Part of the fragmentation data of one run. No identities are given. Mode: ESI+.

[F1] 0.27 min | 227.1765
strong (>30%): 100.1115 209.1642 227.1746
weak (<5%): 55.0823 77.9154 108.0719 117.1385 124.9430 127.1224 142.8567 149.8882 199.0758 209.0174 209.0996

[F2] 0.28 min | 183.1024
strong (>30%): 105.0330
medium (5-30%): 137.0597 137.0961 165.0914 183.1019
weak (<5%): 76.0395 81.0700 86.8730 99.0440 123.0801 139.0755 155.0705 165.0543 172.7923

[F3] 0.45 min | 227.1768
strong (>30%): 100.1117 209.1644 227.1750
weak (<5%): 75.0977 83.0857 89.8931 92.8799 96.9734 151.0007 158.9420 199.0754

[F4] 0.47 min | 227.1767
strong (>30%): 100.1116 209.1644 227.1751
weak (<5%): 67.0765 72.0870 132.8848 143.0847 151.0381 156.1347 199.0750

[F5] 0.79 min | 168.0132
strong (>30%): 144.9970
medium (5-30%): 130.9813 168.0126
weak (<5%): 116.9657 140.0807 142.9811 153.9977 163.0072

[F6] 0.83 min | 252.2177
strong (>30%): 136.0615 206.0799 224.0536 234.0755 234.1108
medium (5-30%): 152.8491 190.0850 192.0649 192.1018 194.0807 206.0437 208.0958 224.0906 234.0383

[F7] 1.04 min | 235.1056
strong (>30%): 151.0385 235.1061
medium (5-30%): 111.0531
weak (<5%): 147.1166 175.1113 189.0552 189.0908 193.0124 193.1219 207.1011 217.0129 217.0853 217.1227 217.1583

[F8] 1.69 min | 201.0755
strong (>30%): 155.0698 201.0724
medium (5-30%): 99.0435 101.0229 137.0593 141.0541 165.0543 173.0587 173.0963 183.0651
weak (<5%): 129.1018 159.0793 173.1291 177.0696

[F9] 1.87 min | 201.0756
strong (>30%): 155.0698 201.0733
medium (5-30%): 97.0644 99.0434 129.1016 137.0593 141.0543 165.0541 173.0582 173.0951 183.0645
weak (<5%): 109.0645 113.0596 145.1008

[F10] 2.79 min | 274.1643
strong (>30%): 116.0706 132.0652 151.0748 152.0702 193.0862 211.0972 221.0813 238.1431 239.0914 241.9809 256.0618 256.0957 256.1346 257.1020

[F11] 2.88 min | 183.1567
strong (>30%): 165.1462
medium (5-30%): 183.1575
weak (<5%): 95.0851 99.0437 123.0437 123.0801 131.0852 137.0594 137.0958 149.0958 165.0542 165.0908

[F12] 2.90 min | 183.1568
strong (>30%): 165.1461
medium (5-30%): 183.1577
weak (<5%): 99.0435 123.0436 123.0800 131.0853 137.0594 137.0957 149.0958 165.0549 165.0907

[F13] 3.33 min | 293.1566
strong (>30%): 171.1204 293.1571
medium (5-30%): 275.1467
weak (<5%): 105.0331 127.1307 153.1100 172.1239

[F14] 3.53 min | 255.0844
strong (>30%): 195.0623 255.0836
medium (5-30%): 219.1010 237.1109
weak (<5%): 127.0749 149.0955 177.0907 181.0853 191.1061 195.0969 209.0809 209.1167 223.0580 237.0760

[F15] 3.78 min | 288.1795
strong (>30%): 88.0749 102.0540 142.1216 165.0904 225.1129 228.1006 242.1188 244.0938 253.1066 270.0755 270.1121 270.1474 270.1842 273.7269

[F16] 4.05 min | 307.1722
strong (>30%): 185.1360 307.1727
medium (5-30%): 186.1393
weak (<5%): 85.0835 105.0331 153.1099 275.1463

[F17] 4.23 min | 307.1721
strong (>30%): 185.1360 307.1729
medium (5-30%): 186.1393
weak (<5%): 85.0836 105.0332 153.1099 275.1465

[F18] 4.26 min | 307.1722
strong (>30%): 185.1358 307.1739
weak (<5%): 105.0329 153.1097 249.1094 261.1105 263.1250 275.1459 289.1091 289.1432

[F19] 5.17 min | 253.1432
strong (>30%): 217.1220 235.1322 253.1409
medium (5-30%): 139.0750 151.0750 165.0902 175.1114 189.1270 193.0852 193.1221 207.1012 207.1376 235.0972 235.1638

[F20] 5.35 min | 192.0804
strong (>30%): 169.0646 192.0807
weak (<5%): 164.0792

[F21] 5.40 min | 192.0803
strong (>30%): 192.0799
medium (5-30%): 146.1049 169.0645
weak (<5%): 119.0489 150.0628 160.0749 164.0791 164.1147 167.0762 174.0909

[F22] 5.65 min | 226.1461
strong (>30%): 211.1227 226.1457
weak (<5%): 183.0913

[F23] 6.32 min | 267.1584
strong (>30%): 221.1529 231.1373 249.1475 267.1551
medium (5-30%): 123.0801 179.1056 189.1269 203.1428 207.1010 207.1376 221.1163 223.0746 249.1116 249.1833

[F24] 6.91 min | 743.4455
strong (>30%): 725.4343 743.4453
medium (5-30%): 405.2753 707.4276

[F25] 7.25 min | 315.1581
strong (>30%): 187.0747 315.1599
medium (5-30%): 199.0747 213.0901 227.1423 269.1525 269.1891
weak (<5%): 213.1266 251.1428 251.1783 259.1312 287.2008 297.1498 297.1850

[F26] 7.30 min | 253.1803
strong (>30%): 235.1685 253.1784
medium (5-30%): 109.0667 179.1426 217.1583 235.1367
weak (<5%): 121.1030 123.0822 133.1030 137.0978 189.1630 193.1218 199.1477 207.1733

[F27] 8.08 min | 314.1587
strong (>30%): 282.1888
medium (5-30%): 91.9171 121.1012 158.1832 180.1135 190.0668 211.0947 212.1468 219.1367 219.1678 243.2577 256.2893 268.1771 296.1676

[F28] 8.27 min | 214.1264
strong (>30%): 102.0003 214.1255
medium (5-30%): 71.0852
weak (<5%): 57.0696

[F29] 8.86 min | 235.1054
strong (>30%): 151.0387 235.1056
medium (5-30%): 111.0533
weak (<5%): 152.0420

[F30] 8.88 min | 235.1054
strong (>30%): 151.0387 235.1056
medium (5-30%): 111.0533
weak (<5%): 152.0419

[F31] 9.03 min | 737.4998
strong (>30%): 737.4998

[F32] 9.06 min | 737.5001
strong (>30%): 737.4998

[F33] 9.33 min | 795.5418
strong (>30%): 795.5410
weak (<5%): 795.6682 795.7235

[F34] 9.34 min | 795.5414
strong (>30%): 795.5414

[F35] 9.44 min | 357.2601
strong (>30%): 357.2604
weak (<5%): 356.3282

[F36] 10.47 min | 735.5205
strong (>30%): 735.5200

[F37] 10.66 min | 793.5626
strong (>30%): 793.5619

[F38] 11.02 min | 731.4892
strong (>30%): 69.0447 69.0646 86.9150 96.0199 133.0849 137.1131 147.9095 153.8793 192.9927 284.2832 456.2855 466.8206 698.8400 713.4130

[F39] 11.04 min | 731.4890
strong (>30%): 69.0451
medium (5-30%): 495.2626
weak (<5%): 109.1009 137.0573 211.7665 357.6682 551.3282

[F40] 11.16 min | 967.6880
strong (>30%): 967.6862
weak (<5%): 65.0835 192.7878 570.6714

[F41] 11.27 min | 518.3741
strong (>30%): 518.3720
medium (5-30%): 361.1920 417.2550
weak (<5%): 76.0679 108.0107 137.1323 141.0106 227.9711 274.9600 333.8460 399.4579 426.7363 473.3146 514.5566

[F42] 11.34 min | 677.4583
strong (>30%): 421.2187 489.3536 505.3480 677.4493
medium (5-30%): 195.0986 211.0937 227.1274 467.3740
weak (<5%): 181.0824 189.1115 422.2191 483.3647 506.3486 558.0657

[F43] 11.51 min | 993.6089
strong (>30%): 993.6083
medium (5-30%): 313.2368 481.2764 535.3225 681.3807 735.4244
weak (<5%): 201.1109 314.2396 401.2163 425.7972 482.2747 536.3234 682.3707 881.4642

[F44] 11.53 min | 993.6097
strong (>30%): 993.6061
medium (5-30%): 131.9156 481.2783 535.3231 945.5532
weak (<5%): 142.9338 207.9834 277.0707 356.0765 385.9870 405.0591 525.3599 793.2838 830.1313

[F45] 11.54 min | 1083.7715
strong (>30%): 1083.7701
weak (<5%): 60.0393 73.9347 106.0066 116.9163 127.0133 310.7754 329.8109 455.5517 458.9851 499.2343 755.6617

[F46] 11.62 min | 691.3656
strong (>30%): 691.3650
weak (<5%): 119.0205 137.1448 148.1480 154.0609 237.0704 257.7100 306.1511 379.6770 407.2024 483.6566 571.4182 643.7687 687.2604

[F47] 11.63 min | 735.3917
strong (>30%): 735.3890
medium (5-30%): 283.2618
weak (<5%): 241.0227 242.8111 250.2409 257.2254 284.2623 296.1230 311.2921 503.8055 548.0881 615.4361 649.3350 724.9402

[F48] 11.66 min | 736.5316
strong (>30%): 57.0189 79.9855 101.0090 106.1160 134.0567 142.8123 170.9468 183.2110 301.0472 320.2551 382.0672 482.3055 567.1620

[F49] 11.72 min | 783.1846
strong (>30%): 783.1836
medium (5-30%): 57.9046 132.9082 149.9938 227.1991 287.3181 332.7686 428.1801 467.3513 475.3834 520.6879 546.4586 555.2130 621.6047

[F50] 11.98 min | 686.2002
strong (>30%): 91.0569 167.0549 239.0942 359.0270 360.0277 361.0252
medium (5-30%): 225.0422 240.0955 241.0911 299.0607 355.0686 356.0694 357.0667 431.0852

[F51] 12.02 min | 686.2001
strong (>30%): 91.0569 167.0546 239.0941 359.0284 360.0284 361.0258
medium (5-30%): 225.0432 227.0401 240.0961 241.0915 301.0604 355.0706 356.0694 357.0669

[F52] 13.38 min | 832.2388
strong (>30%): 167.0552 239.0945 299.0609 355.0690 359.0274
medium (5-30%): 91.0569 221.0829 225.0417 268.9776 285.0091 303.0172 344.9754 373.0796 415.0356

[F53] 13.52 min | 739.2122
strong (>30%): 471.0902 739.2109
medium (5-30%): 381.7885 533.0428 625.4199 683.1427
weak (<5%): 58.8946 123.0613 123.9952 165.8805 191.8953 319.1081 543.0083 735.3588

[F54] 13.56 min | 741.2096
strong (>30%): 473.0873 741.2096
medium (5-30%): 216.9216 535.0458 685.1490
weak (<5%): 53.9407 159.0918 174.0992 282.9852 305.6826 324.8247 395.3085 631.2700 718.0627

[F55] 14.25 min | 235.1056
strong (>30%): 151.0385 235.1061
medium (5-30%): 111.0532
weak (<5%): 113.9636 131.9738 135.0791 175.1119 175.1474 193.1217 211.9278 217.0862 217.1230 217.1589 226.8932

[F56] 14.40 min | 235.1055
strong (>30%): 151.0386 235.1062
medium (5-30%): 111.0532
weak (<5%): 113.9633 131.9736 175.0746 175.1113 175.1481 189.0910 189.1266 211.9277 217.0855 217.1231 217.1588

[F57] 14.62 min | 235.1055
strong (>30%): 151.0385 235.1061
medium (5-30%): 111.0531
weak (<5%): 113.9632 131.9736 175.1117 175.1478 179.1072 189.1640 193.1236 211.9279 217.0856 217.1227 217.1575

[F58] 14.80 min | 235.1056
strong (>30%): 151.0384 235.1061
medium (5-30%): 111.0531
weak (<5%): 131.9734 151.0745 175.0746 175.1106 179.1064 189.0904 189.1269 189.1628 217.0855 217.1216 217.1578

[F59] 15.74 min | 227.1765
strong (>30%): 100.1117 209.1645 227.1750
weak (<5%): 83.0854 117.1379 152.0206 164.8479 167.0708 171.0805 183.0808 199.0760 199.1116 209.1168

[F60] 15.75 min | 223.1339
strong (>30%): 135.0806 149.0601 149.0960 163.0755 163.1114 177.0911 177.1271 181.0855 191.0331 195.0807 195.1010 205.0862 205.1227 205.1590

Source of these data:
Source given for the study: environmental samples
Mass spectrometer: LTQ Orbitrap Elite
Study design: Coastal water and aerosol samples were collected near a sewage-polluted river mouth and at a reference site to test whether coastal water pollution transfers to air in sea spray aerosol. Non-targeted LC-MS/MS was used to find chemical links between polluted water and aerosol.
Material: sea spray aerosol on filter
Data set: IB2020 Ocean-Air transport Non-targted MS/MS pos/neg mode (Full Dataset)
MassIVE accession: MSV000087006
